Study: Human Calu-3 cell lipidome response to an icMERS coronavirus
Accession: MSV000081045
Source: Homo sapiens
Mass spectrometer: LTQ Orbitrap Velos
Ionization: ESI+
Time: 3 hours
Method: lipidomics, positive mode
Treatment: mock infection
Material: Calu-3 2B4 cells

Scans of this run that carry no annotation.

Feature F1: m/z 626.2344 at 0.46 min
149.0449 ... 5288;
207.0328 ... 2357;
221.0844 ... 9999;
222.0843 ... 3491;
223.0810 ... 4719;
225.0433 ... 5883;
227.0393 ... 2629;
239.0947 ... 3576;
281.0519 ... 2381;
295.1042 ... 2932

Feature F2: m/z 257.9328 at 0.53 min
142.1315 ... 2743;
144.1723 ... 1638;
151.1372 ... 2806;
158.1067 ... 2930;
212.2302 ... 2835;
222.1309 ... 3446;
223.1519 ... 1941;
240.1728 ... 7588;
241.2517 ... 9999;
242.1543 ... 3167

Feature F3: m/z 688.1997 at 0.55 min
343.0492 ... 1725;
345.0104 ... 862;
357.1264 ... 2300;
358.3238 ... 1284;
359.1078 ... 815;
429.1817 ... 1203;
430.1122 ... 3064;
431.0801 ... 9784;
432.0812 ... 5893;
433.0862 ... 9999

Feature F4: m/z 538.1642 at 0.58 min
280.9829 ... 832;
282.1569 ... 576;
283.0610 ... 1023;
301.1883 ... 301;
504.2621 ... 422;
505.0991 ... 3908;
520.0869 ... 610;
521.1457 ... 9999

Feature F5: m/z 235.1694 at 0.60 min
81.0640 ... 2998;
128.8755 ... 3819;
135.1122 ... 3543;
149.1385 ... 3276;
173.0883 ... 4011;
179.1358 ... 9999;
189.0219 ... 4293;
192.9715 ... 4061;
217.1194 ... 9955;
217.9367 ... 3613

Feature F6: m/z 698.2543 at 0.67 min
147.0657 ... 1127;
149.0449 ... 3586;
207.0330 ... 2668;
221.0845 ... 9999;
225.0431 ... 4751;
239.0946 ... 3134;
281.0508 ... 4162;
295.1031 ... 2856;
299.0624 ... 2087;
369.1242 ... 1329

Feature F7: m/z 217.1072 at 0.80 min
111.0331 ... 702;
120.9936 ... 893;
128.9696 ... 861;
129.8250 ... 898;
155.0240 ... 9999;
156.8854 ... 929;
173.0316 ... 7402;
175.1062 ... 435;
199.0252 ... 5165;
200.0738 ... 1499

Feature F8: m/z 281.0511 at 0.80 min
104.1174 ... 130;
109.9438 ... 175;
145.1883 ... 128;
246.2309 ... 184;
264.2406 ... 213;
281.0511 ... 9999

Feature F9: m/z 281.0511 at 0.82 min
121.0572 ... 1194;
128.9197 ... 1074;
149.0867 ... 1714;
165.0670 ... 2143;
180.0886 ... 1695;
184.1996 ... 1121;
210.0973 ... 1423;
221.1212 ... 1880;
263.2578 ... 9999;
264.2052 ... 5009

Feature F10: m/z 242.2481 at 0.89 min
86.9947 ... 820;
95.1197 ... 1066;
139.1284 ... 736;
147.1044 ... 904;
162.9740 ... 1035;
167.9508 ... 1033;
198.0709 ... 2204;
201.9310 ... 1119;
224.1763 ... 4060;
225.2219 ... 9999

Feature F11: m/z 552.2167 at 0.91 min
221.0541 ... 1446;
223.0258 ... 882;
297.0564 ... 1263;
369.0771 ... 790;
371.1864 ... 1913;
445.0254 ... 1971;
496.2527 ... 702;
521.8737 ... 516;
533.7420 ... 913;
535.1564 ... 9999

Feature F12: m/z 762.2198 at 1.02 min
281.0096 ... 3139;
282.2503 ... 3134;
283.0709 ... 4548;
300.9566 ... 2778;
433.1752 ... 2654;
504.1074 ... 3789;
505.0493 ... 2644;
507.1734 ... 5844;
577.8120 ... 9999;
753.9719 ... 4191

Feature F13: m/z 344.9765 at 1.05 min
191.0938 ... 3242;
206.9291 ... 2651;
210.9438 ... 2219;
257.0962 ... 2988;
264.1155 ... 2160;
279.1913 ... 1759;
300.8948 ... 4892;
327.2435 ... 9999;
328.2439 ... 1788;
336.2905 ... 3359

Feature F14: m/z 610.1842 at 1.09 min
149.0450 ... 1360;
221.0845 ... 3012;
239.0953 ... 972;
266.9992 ... 1155;
281.0513 ... 1925;
285.0098 ... 2085;
299.0619 ... 1273;
355.0703 ... 9999;
400.9847 ... 1429;
415.0371 ... 1028

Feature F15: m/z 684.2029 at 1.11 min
149.0450 ... 2458;
221.0846 ... 4436;
225.0432 ... 2614;
281.0513 ... 1925;
285.0099 ... 1645;
341.0179 ... 9999;
355.0703 ... 6835;
359.0287 ... 7397;
400.9850 ... 1551;
429.0885 ... 3933

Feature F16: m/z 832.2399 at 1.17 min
221.1799 ... 561;
267.0142 ... 803;
281.1752 ... 2108;
284.9799 ... 594;
355.1826 ... 9999;
429.0979 ... 1000;
503.1610 ... 2217;
647.8917 ... 928;
745.6504 ... 987;
814.9151 ... 582

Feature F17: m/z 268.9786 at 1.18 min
128.9535 ... 9999;
151.1463 ... 446;
162.0824 ... 327;
175.0601 ... 407;
209.8775 ... 450;
227.2380 ... 412;
229.9252 ... 1273;
239.9197 ... 515;
242.9173 ... 394;
268.9786 ... 1228

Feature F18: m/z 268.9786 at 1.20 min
97.1064 ... 672;
134.9523 ... 1149;
149.1060 ... 1014;
191.0813 ... 1074;
220.2023 ... 474;
223.0861 ... 593;
233.2309 ... 2192;
234.2896 ... 447;
251.1879 ... 9999;
252.1712 ... 744

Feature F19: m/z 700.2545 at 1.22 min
221.0537 ... 5141;
223.0009 ... 5527;
295.1439 ... 2885;
297.1202 ... 3254;
369.2265 ... 9999;
370.2782 ... 3491;
371.1425 ... 6821;
444.9744 ... 4118;
682.5696 ... 3581;
683.3151 ... 7001

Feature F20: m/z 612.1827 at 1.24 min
149.0449 ... 1954;
221.0845 ... 3235;
223.0809 ... 1460;
281.0512 ... 1858;
283.0485 ... 1440;
285.0096 ... 1976;
355.0703 ... 6225;
356.0711 ... 3745;
357.0677 ... 9999;
402.9822 ... 1803

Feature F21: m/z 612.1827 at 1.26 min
221.0099 ... 515;
281.0000 ... 409;
283.0012 ... 516;
355.0780 ... 5537;
356.0803 ... 3772;
357.0625 ... 9999;
371.0722 ... 336;
373.1159 ... 681;
579.1346 ... 892;
595.1608 ... 497

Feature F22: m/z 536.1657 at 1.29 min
147.0656 ... 1507;
149.0449 ... 4494;
221.0843 ... 1214;
281.0512 ... 9999;
299.0619 ... 6811;
326.9660 ... 1463;
341.0178 ... 1395;
344.9766 ... 1659;
359.0290 ... 1169;
415.0367 ... 4423

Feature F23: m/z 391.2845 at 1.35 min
71.0631 ... 770;
113.0519 ... 3806;
148.9413 ... 9506;
167.0055 ... 3435;
261.0975 ... 1595;
278.0436 ... 408;
279.2177 ... 9999;
306.8045 ... 546;
331.2606 ... 586;
373.0720 ... 719

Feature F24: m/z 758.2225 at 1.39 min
147.0657 ... 1638;
149.0450 ... 5849;
221.0844 ... 4475;
225.0433 ... 2335;
281.0512 ... 9999;
299.0619 ... 6957;
341.0173 ... 8339;
355.0700 ... 4780;
359.0283 ... 4763;
415.0372 ... 5991

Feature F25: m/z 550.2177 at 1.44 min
147.0656 ... 964;
149.0448 ... 3083;
207.0320 ... 1449;
221.0842 ... 9999;
225.0432 ... 4487;
239.0949 ... 3928;
281.0518 ... 2634;
295.1030 ... 2132;
299.0612 ... 1835;
369.1187 ... 1177

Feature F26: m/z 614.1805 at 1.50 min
223.0618 ... 757;
283.0984 ... 521;
285.1397 ... 365;
355.1691 ... 1409;
356.1498 ... 2744;
357.1053 ... 9999;
358.0894 ... 4162;
359.0798 ... 6635;
581.2091 ... 1324;
597.2951 ... 817

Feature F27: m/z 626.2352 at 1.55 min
149.0449 ... 4001;
221.0845 ... 9999;
222.0853 ... 2372;
223.0810 ... 3232;
225.0432 ... 5488;
227.0393 ... 2461;
239.0951 ... 3423;
281.0514 ... 2143;
295.1035 ... 2734;
297.0997 ... 2082

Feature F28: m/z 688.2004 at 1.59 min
341.1805 ... 835;
356.0515 ... 1017;
357.1762 ... 2353;
358.0501 ... 886;
359.1520 ... 1013;
429.1419 ... 1466;
430.1503 ... 3701;
431.1198 ... 9999;
432.1368 ... 3982;
433.1234 ... 9164

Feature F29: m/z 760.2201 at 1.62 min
281.0211 ... 6425;
282.0821 ... 4472;
283.0704 ... 3183;
299.0063 ... 1732;
429.1476 ... 4060;
430.1868 ... 2998;
431.1625 ... 4985;
503.1448 ... 5170;
504.1899 ... 2440;
505.2394 ... 9999

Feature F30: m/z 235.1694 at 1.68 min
94.9342 ... 622;
128.8557 ... 1485;
153.1952 ... 644;
172.9371 ... 772;
179.1133 ... 1843;
189.1648 ... 875;
193.0786 ... 1535;
199.1440 ... 2544;
217.1918 ... 9999;
218.2540 ... 1141
